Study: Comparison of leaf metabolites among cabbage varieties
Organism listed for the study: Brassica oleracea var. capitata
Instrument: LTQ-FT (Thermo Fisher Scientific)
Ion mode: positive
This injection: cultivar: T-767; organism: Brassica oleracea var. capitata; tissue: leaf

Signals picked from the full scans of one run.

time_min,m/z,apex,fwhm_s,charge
35.35,1121.730,1.7e4,63,-
35.35,1104.705,1.3e4,101,-
35.38,610.273,2.4e4,58,-
35.38,1118.764,1.0e4,58,-
35.41,381.035,2.7e4,13,-
35.41,308.000,2.1e4,35,-
35.41,728.365,1.3e4,86,-
35.44,843.453,1.8e4,46,-
35.44,811.902,1.2e4,54,-
35.44,377.047,7.2e3,14,-
35.44,1102.735,7.2e3,17,-
35.48,726.376,1.2e4,58,-
35.48,389.111,1.0e4,17,-
35.51,610.210,1.5e4,77,-
35.51,1146.753,1.4e4,73,-
35.51,611.277,1.0e4,17,-
35.51,376.020,7.0e3,23,-
35.54,223.583,6.9e3,15,-
35.57,382.029,2.4e4,35,-
35.57,380.040,1.1e4,19,-
35.60,612.208,2.2e4,52,-
35.60,554.175,8.9e3,12,-
35.60,1119.765,8.4e3,23,-
35.60,811.439,8.1e3,35,-
35.64,315.093,1.4e4,19,-
35.64,609.234,1.0e4,10,-
35.67,540.604,1.5e4,25,-
35.67,381.025,6.8e3,21,-
35.70,812.420,1.4e4,17,-
35.70,143.118,1.0e4,29,-
35.73,1133.740,1.7e4,38,-
35.73,224.185,1.6e4,54,-
35.73,818.394,8.4e3,10,-
35.76,376.287,7.6e3,29,-
35.76,1125.603,6.3e3,10,-
35.80,810.452,1.1e4,19,-
35.83,377.047,6.0e3,10,-
35.86,223.580,1.4e4,52,-
35.86,469.339,1.2e4,23,-
35.86,816.985,7.4e3,13,-
35.86,378.016,7.2e3,35,-
35.92,1120.664,6.6e3,23,-
35.99,309.997,1.9e4,85,-
35.99,315.093,1.8e4,36,-
36.02,540.939,1.6e4,29,-
36.02,727.328,9.1e3,36,-
36.05,308.000,2.2e4,46,-
36.05,1141.657,1.1e4,42,-
36.05,612.289,1.0e4,53,-
36.08,249.206,2.6e4,27,-
36.08,818.412,1.8e4,13,-
36.08,1118.763,1.2e4,42,1
36.12,1132.738,1.8e4,86,-
36.12,143.118,1.1e4,23,-
36.15,267.236,1.2e4,21,-
36.15,495.114,1.0e4,19,-
36.18,726.345,1.6e4,36,-
36.18,611.277,8.2e3,27,-
36.21,541.280,2.6e4,11,-
36.21,382.029,2.2e4,23,-
36.24,554.175,1.1e4,50,-
36.24,376.022,4.6e3,15,-
36.27,377.037,2.6e4,115,-
36.27,224.185,1.3e4,30,-
36.27,812.419,1.1e4,34,-
36.27,834.408,9.5e3,17,-
36.27,343.266,6.9e3,21,-
36.31,1123.717,1.3e4,39,-
36.31,811.905,1.2e4,20,-
36.34,493.116,1.5e4,13,-
36.34,235.169,4.5e3,11,-
36.37,540.928,1.2e4,28,-
36.37,378.018,6.3e3,25,-
36.37,1118.794,5.8e3,23,-
36.40,551.351,2.9e4,9,-
36.40,1120.652,9.7e3,9,-
36.43,381.035,3.0e4,57,-
36.43,382.029,2.5e4,31,-
36.43,540.604,1.5e4,15,-
36.43,609.234,9.0e3,30,-
36.46,315.093,2.2e4,65,-
36.46,1102.621,1.2e4,63,-
36.46,198.185,1.1e4,22,-
36.49,266.228,3.4e4,19,-
36.49,764.207,2.2e4,14,-
36.49,432.237,2.0e4,9,-
36.49,387.170,1.5e4,7,-
36.52,762.211,3.3e4,10,-
36.52,621.353,2.5e4,10,-
36.52,551.852,2.4e4,29,-
36.52,404.196,2.3e4,9,-
36.52,280.248,1.7e4,12,-
36.52,294.264,1.5e4,10,-
36.55,818.914,1.6e4,39,-
36.58,463.130,9.1e3,14,-
36.60,271.187,2.1e4,21,-
36.60,266.236,1.3e4,12,-
36.66,476.271,1.7e4,10,-
36.66,253.073,1.4e4,10,-
36.69,253.076,2.6e4,15,-
36.69,726.326,2.5e4,45,-
36.71,610.273,2.7e4,48,-
36.74,726.345,3.3e4,16,-
36.74,223.576,2.2e4,26,-
36.74,610.295,2.0e4,15,-
36.77,254.092,2.9e4,11,-
36.77,469.340,1.2e4,15,-
36.85,811.902,1.4e4,31,-
36.85,493.116,1.3e4,20,-
36.88,308.000,2.3e4,13,-
36.90,266.236,6.7e3,11,-
36.96,382.029,2.3e4,12,-
36.96,545.942,1.5e4,8,-
36.99,518.306,2.0e4,10,-
36.99,810.436,1.8e4,101,-
36.99,380.037,1.6e4,11,-
37.02,1118.762,1.2e4,23,-
37.02,469.348,1.1e4,19,-
37.04,551.351,3.5e4,12,-
37.04,1495.781,1.4e4,9,-
37.07,308.000,1.9e4,7,-
37.07,612.207,1.5e4,30,-
37.10,382.029,2.3e4,14,-
37.10,376.288,8.9e3,21,-
37.13,258.279,2.4e4,9,-
37.13,610.210,1.1e4,24,-
37.13,540.622,8.0e3,14,-
37.16,267.236,1.1e4,12,-
37.16,389.111,1.1e4,23,-
37.16,726.376,8.9e3,11,-
37.16,610.329,6.2e3,18,-
37.25,308.000,2.1e4,18,-
37.25,476.272,1.5e4,9,-
37.25,1124.721,1.1e4,9,-
37.25,1102.767,8.0e3,9,-
37.28,249.206,2.2e4,10,-
37.28,309.997,1.8e4,18,-
37.28,235.186,7.9e3,12,-
37.31,610.305,1.1e4,33,-
37.31,463.130,1.1e4,33,-
37.31,379.046,9.7e3,16,-
37.37,818.913,1.6e4,19,-
37.37,812.418,1.2e4,7,-
37.37,343.266,1.2e4,78,-
37.43,315.093,1.5e4,18,-
37.43,315.087,4.1e3,14,-
37.46,470.357,3.1e4,27,-
37.46,249.206,2.1e4,11,-
37.46,1124.751,7.5e3,16,-
37.46,1101.765,7.0e3,65,-
37.48,541.280,2.8e4,18,-
37.48,811.440,6.5e3,25,-
37.51,309.997,1.9e4,27,-
37.51,641.270,1.7e4,21,-
37.51,609.234,9.4e3,78,-
37.51,540.621,7.9e3,16,-
37.54,308.000,2.4e4,37,-
37.54,1125.611,1.1e4,10,-
37.54,1123.749,1.0e4,44,-
37.57,327.270,1.1e4,14,-
37.63,726.376,1.1e4,21,-
37.63,470.340,7.4e3,15,-
37.66,551.351,3.3e4,22,-
37.66,540.604,1.4e4,9,-
37.69,1119.766,8.6e3,30,-
37.69,540.957,7.9e3,12,-
37.69,561.818,7.5e3,15,-
37.72,599.409,2.1e4,13,-
37.72,235.173,8.5e3,74,-
37.72,379.044,8.1e3,37,-
37.75,249.206,2.1e4,17,-
37.75,811.876,7.2e3,11,-
37.82,382.029,2.6e4,12,-
37.82,810.954,8.8e3,32,-
37.85,381.035,3.3e4,10,-
37.85,1124.723,8.6e3,33,-
37.88,249.206,2.3e4,25,-
37.88,726.344,1.3e4,11,-
37.88,1119.656,1.1e4,25,-
37.91,223.579,8.8e3,37,-
37.95,1101.628,1.7e4,13,-
38.01,267.236,9.0e3,21,-
38.04,480.157,7.3e3,37,-
38.07,551.852,2.5e4,83,-
38.07,1102.739,9.3e3,19,-
38.07,540.622,8.9e3,37,-
38.07,540.938,7.0e3,19,-
38.11,327.271,1.0e4,38,-
38.11,376.021,6.0e3,19,-
38.14,381.035,2.9e4,17,1
38.14,389.111,1.3e4,50,-
38.14,615.404,1.1e4,12,-
38.14,1124.755,6.8e3,14,-
38.17,679.389,1.9e4,10,-
38.17,812.420,1.2e4,35,-
38.17,377.046,1.0e4,31,-
38.17,235.185,7.1e3,23,-
38.20,811.879,7.5e3,14,-
38.27,224.186,1.5e4,12,-
38.27,541.273,1.1e4,16,-
